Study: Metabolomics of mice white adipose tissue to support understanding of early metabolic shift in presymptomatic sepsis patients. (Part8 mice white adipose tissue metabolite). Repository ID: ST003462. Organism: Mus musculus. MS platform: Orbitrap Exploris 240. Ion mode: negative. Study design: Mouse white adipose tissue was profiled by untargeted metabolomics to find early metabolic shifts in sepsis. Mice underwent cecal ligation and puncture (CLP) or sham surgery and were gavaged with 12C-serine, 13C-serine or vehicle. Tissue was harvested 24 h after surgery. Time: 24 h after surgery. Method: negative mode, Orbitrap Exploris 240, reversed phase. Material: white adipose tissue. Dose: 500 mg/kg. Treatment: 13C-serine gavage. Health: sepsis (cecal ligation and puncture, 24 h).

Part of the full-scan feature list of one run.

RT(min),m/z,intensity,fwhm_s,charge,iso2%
12.43,474.192,1.1e5,8,-,-
12.44,312.836,9.0e4,3,-,-
12.44,454.135,5.5e4,9,-,-
12.44,127.942,5.1e4,73,-,-
12.52,102.934,8.0e4,7,-,-
12.55,278.890,5.0e4,130,-,-
12.57,102.934,7.9e4,3,-,-
12.58,462.877,5.5e4,9,-,-
12.58,556.720,5.1e4,52,-,-
12.60,89.941,5.3e4,53,-,-
12.61,102.934,8.1e4,6,-,-
12.62,250.884,5.0e4,29,-,-
12.70,219.951,8.9e4,3,-,-
12.71,102.933,7.3e4,7,-,-
12.71,462.878,6.3e4,5,-,-
12.76,219.951,8.5e4,3,-,-
12.78,119.908,2.7e5,31,-,-
12.78,133.907,2.0e5,238,-,-
12.78,200.859,1.2e5,3,-,-
12.78,219.951,1.0e5,4,-,-
12.82,191.932,5.1e4,19,-,-
12.85,175.962,5.5e4,22,-,-
12.89,102.934,1.0e5,9,-,-
12.95,219.951,1.1e5,14,-,-
12.95,102.934,7.6e4,7,-,-
12.95,747.692,6.4e4,49,-,-
12.95,83.931,5.3e4,53,-,-
12.96,191.932,5.2e4,14,-,-
12.98,223.902,1.4e5,57,-,-
13.00,536.166,8.5e4,7,-,-
13.02,454.135,3.9e5,7,1,62
13.02,464.164,3.9e5,7,1,31
13.02,474.192,1.6e5,7,1,-
13.02,477.141,1.3e5,7,-,-
13.02,766.054,1.1e5,7,1,30
13.02,517.241,5.5e4,7,-,-
13.02,479.138,5.0e4,5,-,-
13.02,542.180,5.0e4,7,-,-
13.03,487.170,1.1e5,6,-,-
13.03,102.934,8.0e4,4,-,-
